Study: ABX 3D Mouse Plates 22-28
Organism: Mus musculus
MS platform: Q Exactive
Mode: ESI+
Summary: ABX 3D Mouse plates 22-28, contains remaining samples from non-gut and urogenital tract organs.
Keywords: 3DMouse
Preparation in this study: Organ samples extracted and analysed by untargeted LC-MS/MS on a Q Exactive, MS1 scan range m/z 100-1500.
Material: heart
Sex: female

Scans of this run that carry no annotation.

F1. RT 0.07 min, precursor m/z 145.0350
|MZ|Abund|
|---|---|
|122.0191|999|
|121.9660|152|
|104.0086|37|
|97.0073|66|
|84.9597|122|

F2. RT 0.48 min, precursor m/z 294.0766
|MZ|Abund|
|---|---|
|294.0756|999|
|178.0170|86|
|157.1829|81|
|147.9549|62|
|120.0808|115|
|99.0560|59|
|85.0286|61|
|84.0807|124|
|70.0655|105|

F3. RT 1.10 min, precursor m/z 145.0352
|MZ|Abund|
|---|---|
|122.0191|999|
|121.9663|76|
|104.0085|37|
|97.0076|58|
|84.9598|139|

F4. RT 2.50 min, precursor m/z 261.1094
|MZ|Abund|
|---|---|
|261.1085|999|
|116.1274|62|
|102.0369|147|
|86.0965|302|
|85.0106|78|
|84.9598|58|

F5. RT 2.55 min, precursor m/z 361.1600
|MZ|Abund|
|---|---|
|361.1630|999|
|323.2330|85|
|232.9287|85|
|110.0711|98|
|86.0966|107|
|74.0213|63|
|70.0653|131|
|69.0817|69|
|60.0445|69|
|59.9040|63|

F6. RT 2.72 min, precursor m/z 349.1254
|MZ|Abund|
|---|---|
|349.1253|999|
|313.2191|35|
|291.2958|35|
|291.0836|131|
|288.0688|41|
|224.1813|38|
|140.0749|31|
|136.0615|59|
|114.9820|36|
|54.0765|29|

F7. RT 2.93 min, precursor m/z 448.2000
|MZ|Abund|
|---|---|
|448.2042|999|
|135.9230|112|
|70.0654|142|

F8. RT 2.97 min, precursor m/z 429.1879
|MZ|Abund|
|---|---|
|429.1895|999|
|405.2033|69|
|341.7513|73|
|237.7740|62|
|110.0710|69|
|86.0962|122|
|72.0811|90|
|70.0653|74|

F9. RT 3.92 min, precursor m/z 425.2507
|MZ|Abund|
|---|---|
|425.2513|999|
|299.1461|32|
|257.1255|23|
|141.1599|21|
|81.0698|28|
|81.0339|25|

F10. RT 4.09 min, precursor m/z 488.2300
|MZ|Abund|
|---|---|
|488.2309|999|
|325.0138|177|
|121.9499|151|

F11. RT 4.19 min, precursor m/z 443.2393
|MZ|Abund|
|---|---|
|369.1947|999|
|351.1857|155|
|313.8353|131|
|269.1057|572|
|236.7735|127|
|229.9632|172|
|229.0735|292|
|201.9838|119|
|184.0717|139|
|94.9002|140|

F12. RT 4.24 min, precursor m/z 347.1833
|MZ|Abund|
|---|---|
|347.1825|999|
|329.1724|76|
|316.7072|59|
|167.0503|61|
|136.0609|66|
|120.8779|57|
|70.9034|52|

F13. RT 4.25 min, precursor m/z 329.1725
|MZ|Abund|
|---|---|
|329.1724|999|
|299.2345|58|
|264.9002|67|
|227.1711|53|
|183.0792|58|
|107.0486|71|
|86.0964|108|

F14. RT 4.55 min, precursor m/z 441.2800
|MZ|Abund|
|---|---|
|441.2857|999|
|423.2372|42|
|269.1357|47|
|169.0472|32|
|166.0918|25|
|165.0227|26|
|159.9207|23|

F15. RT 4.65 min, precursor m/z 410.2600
|MZ|Abund|
|---|---|
|410.2560|999|
|349.2500|103|
|153.9305|91|
|136.0611|115|
|129.0535|101|
|102.9250|83|
|92.9422|83|
|90.0544|98|
|67.0541|87|

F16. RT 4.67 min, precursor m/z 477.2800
|MZ|Abund|
|---|---|
|457.8654|972|
|113.8624|999|
|72.0762|828|
|57.0095|893|
|56.9590|842|
|50.9175|735|

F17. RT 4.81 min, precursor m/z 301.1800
|MZ|Abund|
|---|---|
|301.1769|999|
|286.0680|68|
|172.8094|64|
|131.0849|90|
|84.9601|85|
|63.9797|53|
|63.8969|67|
|62.9272|45|

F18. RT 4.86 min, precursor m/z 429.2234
|MZ|Abund|
|---|---|
|429.2253|999|
|410.2877|21|
|384.6634|19|
|368.2798|74|
|282.0468|20|
|276.2316|42|
|275.0342|19|
|184.0731|25|
|154.1917|18|
|100.8990|16|

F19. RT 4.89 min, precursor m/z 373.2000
|MZ|Abund|
|---|---|
|373.1980|999|
|304.3172|63|
|175.1126|84|
|169.2178|63|
|147.1169|85|
|129.0699|69|
|95.0488|75|
|91.0543|124|
|79.0543|101|
|67.0543|70|

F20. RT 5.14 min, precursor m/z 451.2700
|MZ|Abund|
|---|---|
|451.2674|999|
|295.7756|63|
|281.1346|58|
|227.9646|55|
|184.0735|102|
|86.0965|61|
|79.0543|56|

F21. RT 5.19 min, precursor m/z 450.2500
|MZ|Abund|
|---|---|
|450.2522|999|
|322.9504|90|
|268.2734|81|
|249.1297|97|
|173.8017|83|

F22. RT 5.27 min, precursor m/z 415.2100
|MZ|Abund|
|---|---|
|415.2040|999|
|343.1033|48|
|249.1086|78|
|93.0702|72|
|81.0701|46|
|67.0545|44|
|66.0773|33|
|59.0450|34|

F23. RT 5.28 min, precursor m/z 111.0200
|MZ|Abund|
|---|---|
|98.0071|106|
|97.0094|459|
|89.0018|238|
|88.9522|135|
|88.0042|999|
|87.0040|585|
|77.9989|108|
|70.9580|61|
|70.9420|449|
|55.0546|38|

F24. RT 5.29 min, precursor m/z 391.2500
|MZ|Abund|
|---|---|
|391.2461|999|
|373.1956|45|
|221.7867|29|
|221.1773|32|
|166.0812|30|
|117.9740|27|
|81.0699|32|
|79.0542|47|

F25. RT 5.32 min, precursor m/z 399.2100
|MZ|Abund|
|---|---|
|298.8487|755|
|231.7759|684|
|184.0722|899|
|93.0698|711|
|81.0699|999|
|67.0547|738|

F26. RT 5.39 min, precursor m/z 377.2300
|MZ|Abund|
|---|---|
|377.2286|999|
|197.0810|63|
|133.1001|40|
|129.0697|41|
|117.0703|38|
|115.1136|33|
|81.0696|45|
|71.0856|35|
|67.0543|60|
|57.0703|34|

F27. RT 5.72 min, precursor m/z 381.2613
|MZ|Abund|
|---|---|
|381.2605|999|
|303.0818|34|
|289.2150|67|
|165.1270|45|
|76.0596|35|
|59.9920|34|

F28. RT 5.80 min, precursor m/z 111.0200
|MZ|Abund|
|---|---|
|98.0070|111|
|97.0094|421|
|96.0092|70|
|89.0018|264|
|88.9521|107|
|88.0042|999|
|87.0040|611|
|77.9989|90|
|70.9580|39|
|70.9420|304|

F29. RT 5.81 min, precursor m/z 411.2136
|MZ|Abund|
|---|---|
|411.2133|999|
|356.6916|37|
|344.8835|35|
|266.0060|39|
|238.1971|34|
|184.0731|140|
|152.1828|41|
|79.8883|28|
|67.0543|37|

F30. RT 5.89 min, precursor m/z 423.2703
|MZ|Abund|
|---|---|
|423.2710|999|
|403.7960|34|
|269.1348|51|
|232.8175|32|
|184.0729|134|
|95.9487|32|
|56.9712|23|
